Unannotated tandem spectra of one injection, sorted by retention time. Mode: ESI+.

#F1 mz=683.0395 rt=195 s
medium (5-25%)	311.1719	338.1884	448.2461	673.3660
strong (25-100%)	141.1025	169.0975	240.1341	266.1521	337.1865	505.2765

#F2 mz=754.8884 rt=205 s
medium (5-25%)	267.1824	414.2320	689.8406
strong (25-100%)	129.1025	186.1237	285.1910	639.8069	640.3088	689.3430	754.8903

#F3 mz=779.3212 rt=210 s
medium (5-25%)	143.1181	171.1128	175.0857	260.0886	389.1366	609.2109
strong (25-100%)	221.0922	332.1245	559.2335	779.3205

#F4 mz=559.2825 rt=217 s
medium (5-25%)	86.0965	129.1021	201.1232	231.0604	257.1613	258.1455	297.1553	444.2660
strong (25-100%)	173.1285	443.2613

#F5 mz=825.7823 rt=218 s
medium (5-25%)	778.7585
strong (25-100%)	141.1023	169.0972	240.1345	266.1500	311.1722	337.1877	505.2771	778.4236	825.7816

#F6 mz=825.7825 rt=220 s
medium (5-25%)	338.1888	408.2245	778.4221
strong (25-100%)	141.1018	169.0973	240.1343	266.1498	337.1884	505.2773	825.7812

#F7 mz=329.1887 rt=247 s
medium (5-25%)	122.0750	138.0483	156.0797	184.0723	248.1619	253.1498	260.2108	306.2199
strong (25-100%)	110.0717	137.0451

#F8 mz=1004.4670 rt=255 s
medium (5-25%)	260.1585	315.1446	429.2134	559.2316	746.3140	873.3704	874.3787
strong (25-100%)	446.2382	745.3144	1004.4630

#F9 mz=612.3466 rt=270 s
weak (0-5%)	125.0004
medium (5-25%)	104.1075	129.1020	185.0749	434.1962	592.3246	594.3365	610.3331	612.3518
strong (25-100%)	184.0732

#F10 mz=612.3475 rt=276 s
medium (5-25%)	104.1062	129.1005	185.0721	436.2101	553.2126	592.3223	594.3490	610.3350	612.3472
strong (25-100%)	184.0732

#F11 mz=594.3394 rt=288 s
medium (5-25%)	104.1053	185.0763	533.2449	574.3166	575.3087	576.3243	577.3281	592.3242	594.3408
strong (25-100%)	184.0730

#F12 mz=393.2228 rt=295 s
medium (5-25%)	136.0864	184.0748	373.1996
strong (25-100%)	391.2092	393.2238

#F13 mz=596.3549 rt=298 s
weak (0-5%)	86.0975	185.0779	558.3146
medium (5-25%)	104.1062	398.1893	560.3358	578.3391	594.3384	596.3571
strong (25-100%)	184.0732

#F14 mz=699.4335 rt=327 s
weak (0-5%)	129.1014	367.2464	405.2176
medium (5-25%)	353.2304	370.1987	375.2125	388.2100	699.4330
strong (25-100%)	369.1929	387.2053

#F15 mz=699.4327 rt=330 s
weak (0-5%)	405.2177
medium (5-25%)	229.0732	247.0840	351.1844	353.2294	369.1946	370.1968	388.2077	699.4342
strong (25-100%)	387.2056

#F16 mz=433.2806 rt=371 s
weak (0-5%)	134.0678
medium (5-25%)	138.0459	184.0697
strong (25-100%)	133.0653	137.0449

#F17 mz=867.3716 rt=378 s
weak (0-5%)	438.1998
medium (5-25%)	437.1913	455.1699
strong (25-100%)	453.1678	454.1712

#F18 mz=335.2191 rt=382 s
weak (0-5%)	129.0707	177.1261	217.0750	255.0909	287.1166	333.2403
medium (5-25%)	294.2431
strong (25-100%)	335.2191

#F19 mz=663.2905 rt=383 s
weak (0-5%)	95.0864	98.9841	211.0364	234.9764	309.0130
medium (5-25%)	155.0108	229.0461	291.0012	338.2764
strong (25-100%)	337.2737

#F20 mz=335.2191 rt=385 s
weak (0-5%)	131.0871	195.0979
medium (5-25%)	294.2339
strong (25-100%)	335.2188

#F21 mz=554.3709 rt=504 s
strong (25-100%)	554.3728

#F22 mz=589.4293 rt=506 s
weak (0-5%)	315.1924
medium (5-25%)	587.5486
strong (25-100%)	589.4278

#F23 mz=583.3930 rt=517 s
weak (0-5%)	558.0139
strong (25-100%)	583.3922

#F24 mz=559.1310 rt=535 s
medium (5-25%)	559.4174
strong (25-100%)	559.1313

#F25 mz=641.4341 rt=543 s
strong (25-100%)	641.4337

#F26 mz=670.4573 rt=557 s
weak (0-5%)	128.9545
strong (25-100%)	670.4562

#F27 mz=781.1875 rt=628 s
weak (0-5%)	284.8127
strong (25-100%)	781.1886

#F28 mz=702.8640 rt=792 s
medium (5-25%)	90.9771	200.9498	280.8949	282.8987	294.9377	296.8860	362.9313
strong (25-100%)	158.9635	226.9506

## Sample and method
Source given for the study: food metagenome
Acquired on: maXis
Preparation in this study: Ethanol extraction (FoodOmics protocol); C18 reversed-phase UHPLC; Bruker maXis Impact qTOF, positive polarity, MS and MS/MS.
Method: C18 reversed-phase UHPLC, maXis Impact, positive mode
Extract: ethanol
Material: beef
Title: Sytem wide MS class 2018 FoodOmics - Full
